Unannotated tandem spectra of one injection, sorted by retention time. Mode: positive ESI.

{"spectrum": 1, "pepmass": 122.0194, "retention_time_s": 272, "m_z": [122.0195, 97.0082, 104.0090, 99.0038, 78.9976, 80.8969], "ab": [1.000, 0.114, 0.071, 0.026, 0.026, 0.021]}

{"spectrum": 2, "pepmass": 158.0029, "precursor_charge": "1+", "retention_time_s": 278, "m_z": [125.0028, 106.9924, 111.9687, 97.0081, 129.9791, 78.9976, 139.9633, 95.9739, 70.9424, 158.0027], "ab": [1.000, 0.697, 0.641, 0.171, 0.137, 0.109, 0.083, 0.081, 0.080, 0.042]}

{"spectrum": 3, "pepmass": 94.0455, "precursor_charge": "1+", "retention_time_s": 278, "m_z": [71.0298, 62.0245, 71.5302, 68.1190, 55.3760], "ab": [1.000, 0.313, 0.089, 0.052, 0.050]}

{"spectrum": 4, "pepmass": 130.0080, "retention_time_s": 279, "m_z": [97.0081, 78.9977, 120.0238, 130.0082, 88.9530, 102.0135], "ab": [1.000, 0.333, 0.244, 0.089, 0.075, 0.054]}

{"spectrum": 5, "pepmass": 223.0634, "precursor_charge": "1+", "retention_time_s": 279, "m_z": [223.0639, 199.9967, 149.0234, 176.9810, 204.9283, 207.0326, 177.0544, 99.0330, 75.0340, 59.9352], "ab": [1.000, 0.775, 0.661, 0.648, 0.441, 0.411, 0.305, 0.240, 0.233, 0.226]}

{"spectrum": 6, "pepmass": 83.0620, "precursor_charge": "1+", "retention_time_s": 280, "m_z": [56.0502, 72.0284, 51.0778, 60.8976], "ab": [1.000, 0.359, 0.353, 0.322]}

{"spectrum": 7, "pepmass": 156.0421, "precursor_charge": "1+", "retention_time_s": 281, "m_z": [156.0422, 128.0195, 100.0249, 113.9641, 130.0630, 146.0301, 82.0144, 72.9377, 110.0095, 74.0970], "ab": [1.000, 0.331, 0.141, 0.117, 0.084, 0.080, 0.079, 0.075, 0.071, 0.068]}

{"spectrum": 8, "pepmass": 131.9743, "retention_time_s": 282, "m_z": [122.0196, 99.0038, 90.9039, 104.0091, 80.9933, 97.0082], "ab": [1.000, 0.362, 0.133, 0.091, 0.084, 0.044]}

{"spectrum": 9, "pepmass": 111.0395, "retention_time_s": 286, "m_z": [88.0048, 97.0101, 78.9995, 56.9656, 83.0611, 90.9858, 60.9457], "ab": [1.000, 0.111, 0.067, 0.062, 0.056, 0.046, 0.046]}

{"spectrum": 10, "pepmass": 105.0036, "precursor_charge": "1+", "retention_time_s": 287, "m_z": [105.0037, 86.9932, 68.9828], "ab": [1.000, 0.938, 0.508]}

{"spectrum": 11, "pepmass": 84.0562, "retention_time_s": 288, "m_z": [84.0562, 56.0501], "ab": [1.000, 0.110]}

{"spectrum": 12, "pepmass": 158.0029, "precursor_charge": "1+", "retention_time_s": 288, "m_z": [125.0028, 106.9923, 111.9687, 97.0081, 129.9790, 78.9977, 95.9739, 139.9632, 70.9424, 158.0026], "ab": [1.000, 0.688, 0.644, 0.144, 0.129, 0.125, 0.113, 0.070, 0.064, 0.045]}

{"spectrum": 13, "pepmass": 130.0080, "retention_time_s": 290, "m_z": [97.0081, 120.0238, 78.9977, 130.0078, 88.9532, 102.0132], "ab": [1.000, 0.364, 0.282, 0.098, 0.060, 0.054]}

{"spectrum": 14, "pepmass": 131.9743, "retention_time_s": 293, "m_z": [122.0195, 99.0037, 90.9038, 104.0090, 80.9932, 97.0081], "ab": [1.000, 0.408, 0.122, 0.118, 0.077, 0.048]}

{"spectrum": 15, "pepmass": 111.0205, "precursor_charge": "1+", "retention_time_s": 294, "m_z": [88.0048, 97.0098, 78.9995, 79.0184, 89.8668, 77.9805, 69.9836], "ab": [1.000, 0.224, 0.174, 0.084, 0.064, 0.061, 0.060]}

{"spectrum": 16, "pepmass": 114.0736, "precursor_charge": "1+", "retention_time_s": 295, "m_z": [72.9378, 91.0579, 90.9483, 73.0474], "ab": [1.000, 0.369, 0.297, 0.252]}

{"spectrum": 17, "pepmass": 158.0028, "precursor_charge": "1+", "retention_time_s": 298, "m_z": [125.0028, 106.9924, 111.9688, 129.9790, 97.0080, 78.9977, 95.9739, 139.9633, 70.9424, 158.0028], "ab": [1.000, 0.690, 0.580, 0.155, 0.143, 0.114, 0.114, 0.081, 0.073, 0.058]}

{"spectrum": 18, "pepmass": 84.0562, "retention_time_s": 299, "m_z": [84.0562, 56.0501, 57.9902, 54.0011], "ab": [1.000, 0.113, 0.040, 0.035]}

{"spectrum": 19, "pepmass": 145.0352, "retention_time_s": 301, "m_z": [122.0196, 121.9664, 75.0266, 84.9604, 104.0090, 93.0370, 85.0612, 63.0644], "ab": [1.000, 0.125, 0.120, 0.104, 0.083, 0.078, 0.064, 0.048]}

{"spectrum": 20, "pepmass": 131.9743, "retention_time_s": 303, "m_z": [122.0195, 99.0038, 90.9037, 104.0091, 80.9932, 97.0081], "ab": [1.000, 0.394, 0.098, 0.091, 0.080, 0.075]}

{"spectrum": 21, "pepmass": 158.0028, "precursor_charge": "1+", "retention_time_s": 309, "m_z": [125.0028, 106.9924, 111.9688, 97.0081, 129.9791, 78.9976, 95.9739, 70.9425, 139.9631, 158.0028], "ab": [1.000, 0.672, 0.619, 0.212, 0.156, 0.123, 0.110, 0.088, 0.076, 0.051]}

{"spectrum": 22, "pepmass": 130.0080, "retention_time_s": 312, "m_z": [97.0081, 78.9976, 120.0238, 130.0083, 102.0223, 88.9533, 102.0135], "ab": [1.000, 0.390, 0.300, 0.079, 0.065, 0.058, 0.056]}

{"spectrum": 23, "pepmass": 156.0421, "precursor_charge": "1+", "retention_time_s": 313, "m_z": [156.0423, 128.0196, 100.0249, 72.9378, 110.0090, 130.0632, 113.9640, 82.0144, 105.0038, 146.0294], "ab": [1.000, 0.302, 0.169, 0.091, 0.090, 0.082, 0.082, 0.074, 0.071, 0.063]}

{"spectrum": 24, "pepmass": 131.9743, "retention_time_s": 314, "m_z": [122.0196, 99.0037, 90.9037, 104.0090, 80.9934, 88.0142], "ab": [1.000, 0.410, 0.125, 0.089, 0.061, 0.056]}

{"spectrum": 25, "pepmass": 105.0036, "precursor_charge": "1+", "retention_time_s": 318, "m_z": [105.0036, 86.9933, 68.9829, 63.0732], "ab": [1.000, 0.845, 0.523, 0.050]}

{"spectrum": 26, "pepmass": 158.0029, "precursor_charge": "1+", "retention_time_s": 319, "m_z": [125.0028, 106.9924, 111.9687, 97.0081, 129.9792, 78.9976, 139.9635, 95.9739, 70.9425, 88.9529], "ab": [1.000, 0.679, 0.646, 0.163, 0.156, 0.098, 0.096, 0.083, 0.072, 0.051]}

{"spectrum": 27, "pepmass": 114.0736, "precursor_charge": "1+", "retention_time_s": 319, "m_z": [72.9378, 73.0474, 91.0578, 90.9482, 79.0547], "ab": [1.000, 0.337, 0.336, 0.297, 0.048]}

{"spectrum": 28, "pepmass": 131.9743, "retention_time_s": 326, "m_z": [122.0195, 99.0037, 90.9036, 104.0092, 80.9932, 97.0080], "ab": [1.000, 0.382, 0.101, 0.069, 0.056, 0.043]}

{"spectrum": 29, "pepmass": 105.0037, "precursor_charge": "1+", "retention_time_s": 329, "m_z": [105.0037, 86.9933, 68.9828, 56.9655, 100.9165], "ab": [1.000, 0.935, 0.530, 0.065, 0.055]}

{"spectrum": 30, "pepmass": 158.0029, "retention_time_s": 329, "m_z": [125.0028, 106.9924, 111.9688, 97.0082, 129.9791, 70.9425, 95.9739, 78.9977, 139.9632, 88.9529], "ab": [1.000, 0.872, 0.736, 0.191, 0.161, 0.130, 0.129, 0.124, 0.116, 0.073]}

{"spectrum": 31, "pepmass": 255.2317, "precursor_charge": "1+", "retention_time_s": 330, "m_z": [213.9226, 231.9330, 183.9122, 236.9382, 169.9328, 255.2314, 55.9351, 195.9124, 201.9227, 185.9277], "ab": [1.000, 0.239, 0.145, 0.132, 0.080, 0.073, 0.067, 0.061, 0.056, 0.053]}

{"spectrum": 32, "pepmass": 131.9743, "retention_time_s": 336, "m_z": [122.0195, 99.0038, 90.9037, 80.9933, 104.0090], "ab": [1.000, 0.321, 0.105, 0.090, 0.074]}

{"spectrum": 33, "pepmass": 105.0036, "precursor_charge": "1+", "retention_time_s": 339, "m_z": [105.0036, 86.9932, 68.9827], "ab": [1.000, 0.875, 0.476]}

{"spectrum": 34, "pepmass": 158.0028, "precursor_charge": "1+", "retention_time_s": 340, "m_z": [125.0028, 111.9687, 106.9924, 97.0081, 129.9791, 78.9976, 139.9634, 70.9425, 95.9738, 88.9528], "ab": [1.000, 0.699, 0.679, 0.178, 0.153, 0.106, 0.090, 0.089, 0.073, 0.050]}

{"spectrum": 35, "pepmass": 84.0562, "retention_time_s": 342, "m_z": [84.0562, 56.0501, 55.0773], "ab": [1.000, 0.119, 0.033]}

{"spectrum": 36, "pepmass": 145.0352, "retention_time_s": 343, "m_z": [122.0196, 121.9663, 104.0092, 84.9603, 93.0373, 75.0266], "ab": [1.000, 0.202, 0.107, 0.090, 0.076, 0.056]}

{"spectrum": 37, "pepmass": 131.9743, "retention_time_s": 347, "m_z": [122.0195, 99.0037, 90.9037, 104.0089, 80.9933, 97.0079], "ab": [1.000, 0.438, 0.109, 0.094, 0.071, 0.045]}

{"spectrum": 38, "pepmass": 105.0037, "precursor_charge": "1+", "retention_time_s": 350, "m_z": [105.0037, 86.9933, 68.9828], "ab": [1.000, 0.840, 0.443]}

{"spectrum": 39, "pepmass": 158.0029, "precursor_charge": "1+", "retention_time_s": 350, "m_z": [125.0028, 106.9924, 111.9687, 97.0081, 129.9792, 78.9976, 95.9739, 139.9635, 70.9424], "ab": [1.000, 0.655, 0.596, 0.164, 0.144, 0.093, 0.092, 0.075, 0.070]}

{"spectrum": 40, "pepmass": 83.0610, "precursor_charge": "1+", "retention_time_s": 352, "m_z": [83.0610, 55.0549, 71.0297, 72.0961, 61.9146], "ab": [1.000, 0.188, 0.178, 0.060, 0.052]}

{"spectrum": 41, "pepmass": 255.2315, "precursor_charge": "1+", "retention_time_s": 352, "m_z": [213.9226, 231.9333, 183.9120, 236.9377, 169.9327, 255.2314, 195.9127, 201.9224, 55.9351, 203.9384], "ab": [1.000, 0.234, 0.190, 0.121, 0.092, 0.086, 0.060, 0.052, 0.044, 0.041]}

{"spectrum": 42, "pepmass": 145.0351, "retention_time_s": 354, "m_z": [122.0194, 121.9664, 84.9603, 93.0370, 85.9638, 103.0759], "ab": [1.000, 0.118, 0.083, 0.068, 0.065, 0.058]}

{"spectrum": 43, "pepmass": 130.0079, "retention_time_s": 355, "m_z": [97.0081, 78.9976, 120.0239, 130.0080, 102.0225, 88.9908], "ab": [1.000, 0.353, 0.337, 0.080, 0.048, 0.040]}

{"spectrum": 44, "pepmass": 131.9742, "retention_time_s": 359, "m_z": [122.0194, 99.0037, 90.9037, 104.0091, 80.9933], "ab": [1.000, 0.358, 0.169, 0.093, 0.067]}

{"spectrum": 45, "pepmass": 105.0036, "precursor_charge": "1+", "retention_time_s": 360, "m_z": [105.0036, 86.9932, 68.9828, 50.9934], "ab": [1.000, 0.845, 0.405, 0.042]}

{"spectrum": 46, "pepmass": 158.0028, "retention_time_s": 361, "m_z": [125.0027, 106.9923, 111.9687, 97.0081, 129.9791, 78.9976, 95.9739, 139.9632, 70.9424], "ab": [1.000, 0.700, 0.697, 0.193, 0.123, 0.111, 0.099, 0.099, 0.088]}

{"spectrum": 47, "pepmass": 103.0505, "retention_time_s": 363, "m_z": [84.9603, 60.0450, 56.9655, 61.0402], "ab": [1.000, 0.192, 0.106, 0.059]}

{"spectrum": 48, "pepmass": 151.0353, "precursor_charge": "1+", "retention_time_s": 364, "m_z": [128.0195, 100.0248, 110.0091, 86.9933, 132.9983, 105.0037, 82.0144, 68.9828, 146.0298, 118.0352], "ab": [1.000, 0.332, 0.241, 0.210, 0.206, 0.194, 0.158, 0.120, 0.113, 0.063]}

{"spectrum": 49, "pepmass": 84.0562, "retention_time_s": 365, "m_z": [84.0562, 56.0502], "ab": [1.000, 0.061]}

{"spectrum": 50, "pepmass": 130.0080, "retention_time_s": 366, "m_z": [97.0081, 78.9976, 120.0239, 130.0081, 88.9533], "ab": [1.000, 0.377, 0.253, 0.080, 0.066]}

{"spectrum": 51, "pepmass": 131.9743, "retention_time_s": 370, "m_z": [122.0196, 99.0038, 90.9037, 104.0091, 80.9933, 97.0080], "ab": [1.000, 0.412, 0.115, 0.105, 0.100, 0.063]}

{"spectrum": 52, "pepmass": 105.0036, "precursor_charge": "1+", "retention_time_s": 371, "m_z": [105.0037, 86.9933, 68.9828, 95.0495, 56.9127], "ab": [1.000, 0.849, 0.488, 0.057, 0.052]}

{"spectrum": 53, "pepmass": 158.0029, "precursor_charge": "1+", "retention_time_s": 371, "m_z": [125.0028, 106.9924, 111.9687, 97.0081, 129.9790, 95.9740, 78.9976, 139.9632, 70.9424, 158.0027], "ab": [1.000, 0.636, 0.611, 0.159, 0.123, 0.120, 0.109, 0.099, 0.059, 0.045]}

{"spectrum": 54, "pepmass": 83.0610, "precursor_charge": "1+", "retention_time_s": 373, "m_z": [83.0610, 71.0299, 55.0550, 68.5154, 53.1889], "ab": [1.000, 0.246, 0.204, 0.049, 0.048]}

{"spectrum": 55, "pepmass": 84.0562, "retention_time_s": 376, "m_z": [84.0562, 56.0501, 57.9220, 56.8987], "ab": [1.000, 0.048, 0.044, 0.043]}

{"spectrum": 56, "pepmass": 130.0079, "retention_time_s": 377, "m_z": [97.0081, 78.9976, 120.0238, 130.0078, 88.9530, 102.0222, 102.0135, 60.9872, 68.9527, 84.0119], "ab": [1.000, 0.387, 0.348, 0.087, 0.074, 0.069, 0.068, 0.050, 0.049, 0.047]}

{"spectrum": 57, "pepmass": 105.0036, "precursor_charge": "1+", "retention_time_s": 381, "m_z": [105.0037, 86.9933, 68.9828, 56.9655, 84.9603], "ab": [1.000, 0.736, 0.369, 0.058, 0.051]}

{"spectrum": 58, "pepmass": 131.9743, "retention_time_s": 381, "m_z": [122.0195, 99.0037, 80.9933, 90.9036, 104.0090], "ab": [1.000, 0.334, 0.111, 0.092, 0.084]}

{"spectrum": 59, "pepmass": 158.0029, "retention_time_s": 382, "m_z": [125.0027, 111.9687, 106.9924, 97.0080, 129.9792, 78.9976, 95.9739, 139.9632, 70.9425, 158.0033], "ab": [1.000, 0.699, 0.692, 0.166, 0.148, 0.109, 0.098, 0.088, 0.088, 0.047]}

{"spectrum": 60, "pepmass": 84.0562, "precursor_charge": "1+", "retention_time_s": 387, "m_z": [84.0562, 56.0501, 75.0542, 77.0599], "ab": [1.000, 0.105, 0.032, 0.032]}

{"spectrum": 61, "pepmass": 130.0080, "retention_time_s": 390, "m_z": [97.0080, 120.0238, 78.9976, 130.0080, 88.9530, 102.0134, 68.9528, 88.9907, 102.0222, 106.9925], "ab": [1.000, 0.344, 0.342, 0.083, 0.070, 0.066, 0.058, 0.051, 0.049, 0.048]}

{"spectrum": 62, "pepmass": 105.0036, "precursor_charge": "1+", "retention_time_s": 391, "m_z": [105.0037, 86.9933, 68.9828], "ab": [1.000, 0.832, 0.438]}

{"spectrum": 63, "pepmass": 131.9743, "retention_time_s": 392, "m_z": [122.0195, 99.0037, 104.0091, 90.9038, 80.9933, 97.0079], "ab": [1.000, 0.428, 0.128, 0.121, 0.080, 0.050]}

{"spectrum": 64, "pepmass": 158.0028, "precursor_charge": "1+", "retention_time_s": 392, "m_z": [125.0027, 111.9687, 106.9923, 97.0081, 129.9791, 78.9976, 70.9425, 95.9739, 139.9632], "ab": [1.000, 0.593, 0.561, 0.174, 0.153, 0.092, 0.090, 0.079, 0.067]}

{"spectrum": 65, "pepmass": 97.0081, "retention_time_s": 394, "m_z": [97.0081, 78.9975, 60.9871, 69.0452, 55.9351], "ab": [1.000, 0.347, 0.122, 0.086, 0.055]}

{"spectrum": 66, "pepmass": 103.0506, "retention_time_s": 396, "m_z": [84.9603, 60.0450, 56.9655], "ab": [1.000, 0.208, 0.107]}

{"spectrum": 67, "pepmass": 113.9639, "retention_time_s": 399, "m_z": [72.9378, 91.0579, 73.0474, 90.9482, 113.9640], "ab": [1.000, 0.470, 0.382, 0.303, 0.183]}

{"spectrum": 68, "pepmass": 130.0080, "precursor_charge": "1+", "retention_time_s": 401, "m_z": [97.0081, 120.0239, 78.9976, 130.0083, 60.9871, 102.0134, 68.9527, 88.9532, 125.0025, 107.0012], "ab": [1.000, 0.362, 0.357, 0.066, 0.058, 0.048, 0.046, 0.043, 0.043, 0.042]}

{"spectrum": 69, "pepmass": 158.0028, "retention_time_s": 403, "m_z": [125.0027, 106.9923, 111.9687, 97.0081, 129.9791, 78.9976, 95.9739, 70.9424, 139.9633, 158.0029], "ab": [1.000, 0.705, 0.643, 0.172, 0.145, 0.144, 0.107, 0.084, 0.081, 0.054]}

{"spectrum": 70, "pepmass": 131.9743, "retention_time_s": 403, "m_z": [122.0195, 99.0038, 90.9037, 80.9933, 104.0090, 97.0079, 72.9376], "ab": [1.000, 0.418, 0.162, 0.128, 0.116, 0.054, 0.043]}

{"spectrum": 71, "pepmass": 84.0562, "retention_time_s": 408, "m_z": [84.0562, 56.0502], "ab": [1.000, 0.089]}

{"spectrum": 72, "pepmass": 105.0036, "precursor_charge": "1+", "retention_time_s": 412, "m_z": [105.0037, 86.9932, 68.9828, 80.9284, 82.0056], "ab": [1.000, 0.632, 0.433, 0.045, 0.045]}

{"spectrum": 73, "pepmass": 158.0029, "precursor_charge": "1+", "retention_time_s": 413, "m_z": [125.0028, 106.9924, 111.9687, 97.0081, 129.9790, 95.9739, 78.9976, 139.9633, 70.9424, 158.0028], "ab": [1.000, 0.749, 0.641, 0.158, 0.134, 0.112, 0.106, 0.095, 0.082, 0.047]}

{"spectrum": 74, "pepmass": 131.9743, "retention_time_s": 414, "m_z": [122.0196, 99.0038, 90.9038, 80.9933, 104.0091], "ab": [1.000, 0.433, 0.155, 0.100, 0.099]}

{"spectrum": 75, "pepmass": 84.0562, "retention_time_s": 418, "m_z": [84.0562, 56.0502, 73.9224], "ab": [1.000, 0.105, 0.041]}

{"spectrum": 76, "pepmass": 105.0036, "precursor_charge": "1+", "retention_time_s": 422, "m_z": [105.0037, 86.9933, 68.9829, 97.1329, 93.0473], "ab": [1.000, 0.796, 0.466, 0.059, 0.055]}

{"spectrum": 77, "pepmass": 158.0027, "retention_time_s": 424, "m_z": [125.0027, 106.9924, 111.9687, 97.0081, 129.9791, 78.9977, 95.9740, 139.9633, 70.9424], "ab": [1.000, 0.687, 0.602, 0.176, 0.153, 0.105, 0.096, 0.090, 0.080]}

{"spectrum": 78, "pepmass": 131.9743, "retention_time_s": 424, "m_z": [122.0195, 99.0038, 80.9933, 90.9037, 104.0093, 97.0080], "ab": [1.000, 0.375, 0.104, 0.102, 0.096, 0.055]}

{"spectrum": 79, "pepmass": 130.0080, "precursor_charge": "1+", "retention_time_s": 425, "m_z": [97.0080, 78.9976, 120.0238, 130.0081, 102.0133, 88.9530, 68.9527, 60.9872, 102.0223], "ab": [1.000, 0.349, 0.294, 0.088, 0.081, 0.069, 0.058, 0.056, 0.052]}

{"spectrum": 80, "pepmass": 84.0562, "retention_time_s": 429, "m_z": [84.0562, 56.0502], "ab": [1.000, 0.066]}

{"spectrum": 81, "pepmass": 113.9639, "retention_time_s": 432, "m_z": [72.9378, 91.0579, 73.0474, 90.9482, 113.9640, 108.9584, 79.0548], "ab": [1.000, 0.570, 0.396, 0.303, 0.174, 0.057, 0.047]}

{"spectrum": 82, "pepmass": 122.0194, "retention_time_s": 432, "m_z": [122.0195, 104.0091, 97.0080, 99.0037, 78.9976, 80.9933, 60.9872, 70.0132, 91.9954, 59.9524], "ab": [1.000, 0.100, 0.070, 0.057, 0.047, 0.027, 0.026, 0.022, 0.021, 0.020]}

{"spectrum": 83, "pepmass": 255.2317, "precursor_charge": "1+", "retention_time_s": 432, "m_z": [213.9227, 231.9335, 183.9123, 236.9383, 169.9328, 55.9351, 195.9120, 255.2314, 201.9221], "ab": [1.000, 0.202, 0.149, 0.135, 0.078, 0.075, 0.069, 0.059, 0.047]}

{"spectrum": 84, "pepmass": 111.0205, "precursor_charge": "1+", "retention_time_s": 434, "m_z": [88.0048, 97.0101, 83.0608, 78.9995, 70.0135], "ab": [1.000, 0.134, 0.116, 0.092, 0.070]}

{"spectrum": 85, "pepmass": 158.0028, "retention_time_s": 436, "m_z": [125.0028, 106.9924, 111.9687, 97.0081, 129.9792, 78.9976, 139.9632, 95.9739, 70.9424, 158.0029], "ab": [1.000, 0.784, 0.682, 0.188, 0.155, 0.119, 0.111, 0.107, 0.087, 0.050]}

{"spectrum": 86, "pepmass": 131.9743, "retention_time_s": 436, "m_z": [122.0195, 99.0037, 90.9037, 80.9932, 104.0092, 97.0080], "ab": [1.000, 0.334, 0.123, 0.074, 0.062, 0.043]}

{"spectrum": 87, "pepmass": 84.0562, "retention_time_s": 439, "m_z": [84.0562, 56.0502, 59.9754], "ab": [1.000, 0.041, 0.039]}

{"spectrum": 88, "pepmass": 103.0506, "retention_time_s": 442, "m_z": [84.9603, 60.0451, 56.9655, 61.0404], "ab": [1.000, 0.252, 0.161, 0.064]}

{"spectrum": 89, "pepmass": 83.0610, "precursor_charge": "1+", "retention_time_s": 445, "m_z": [83.0610, 71.0298, 55.0549, 72.0286, 56.0501], "ab": [1.000, 0.308, 0.126, 0.090, 0.062]}

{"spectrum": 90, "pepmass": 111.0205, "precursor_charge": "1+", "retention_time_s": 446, "m_z": [88.0048, 97.0101, 78.9996, 83.0610, 97.0413, 86.0043, 51.0203], "ab": [1.000, 0.302, 0.100, 0.089, 0.055, 0.054, 0.046]}

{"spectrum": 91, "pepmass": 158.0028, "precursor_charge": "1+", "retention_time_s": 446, "m_z": [125.0028, 106.9923, 111.9687, 97.0081, 129.9792, 95.9739, 70.9425, 139.9632, 78.9976, 158.0031], "ab": [1.000, 0.762, 0.621, 0.194, 0.141, 0.098, 0.095, 0.092, 0.091, 0.053]}

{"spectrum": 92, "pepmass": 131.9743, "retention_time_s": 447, "m_z": [122.0195, 99.0038, 90.9038, 104.0090, 80.9933, 97.0079], "ab": [1.000, 0.370, 0.123, 0.102, 0.100, 0.041]}

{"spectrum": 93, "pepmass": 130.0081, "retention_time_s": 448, "m_z": [97.0081, 78.9976, 120.0239, 102.0134, 88.9531, 68.9527, 130.0081], "ab": [1.000, 0.275, 0.264, 0.075, 0.060, 0.056, 0.053]}

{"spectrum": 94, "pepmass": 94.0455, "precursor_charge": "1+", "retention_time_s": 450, "m_z": [71.0297, 62.0244, 67.0738, 51.9039], "ab": [1.000, 0.478, 0.057, 0.041]}

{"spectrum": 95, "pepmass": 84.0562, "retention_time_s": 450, "m_z": [84.0562, 56.0502, 50.0047], "ab": [1.000, 0.111, 0.032]}

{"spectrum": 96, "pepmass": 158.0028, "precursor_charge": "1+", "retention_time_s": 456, "m_z": [125.0027, 106.9924, 111.9687, 97.0081, 129.9792, 78.9976, 95.9739, 70.9425, 139.9632, 88.9530], "ab": [1.000, 0.702, 0.608, 0.184, 0.133, 0.110, 0.095, 0.077, 0.069, 0.042]}

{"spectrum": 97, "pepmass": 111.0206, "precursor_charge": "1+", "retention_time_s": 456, "m_z": [88.0048, 78.9996, 97.0100, 56.9653, 62.9124, 71.0031, 79.0181, 81.9922], "ab": [1.000, 0.105, 0.083, 0.060, 0.057, 0.053, 0.051, 0.051]}

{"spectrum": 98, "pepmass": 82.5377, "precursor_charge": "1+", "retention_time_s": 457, "m_z": [71.0297, 62.0245, 55.0547, 50.9675], "ab": [1.000, 0.352, 0.048, 0.040]}

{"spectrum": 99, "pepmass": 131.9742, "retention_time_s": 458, "m_z": [122.0195, 99.0037, 104.0091, 80.9934, 90.9037], "ab": [1.000, 0.345, 0.150, 0.114, 0.090]}

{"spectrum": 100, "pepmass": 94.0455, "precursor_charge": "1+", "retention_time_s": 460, "m_z": [71.0297, 62.0246, 80.0350], "ab": [1.000, 0.254, 0.076]}

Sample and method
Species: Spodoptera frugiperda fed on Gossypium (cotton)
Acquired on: Q Exactive
Preparation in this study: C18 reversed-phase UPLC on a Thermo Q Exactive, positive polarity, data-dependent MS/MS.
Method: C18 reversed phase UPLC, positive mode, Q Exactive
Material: larval faeces
Data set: Massive Cotton pos gutcontent faeces
Accession: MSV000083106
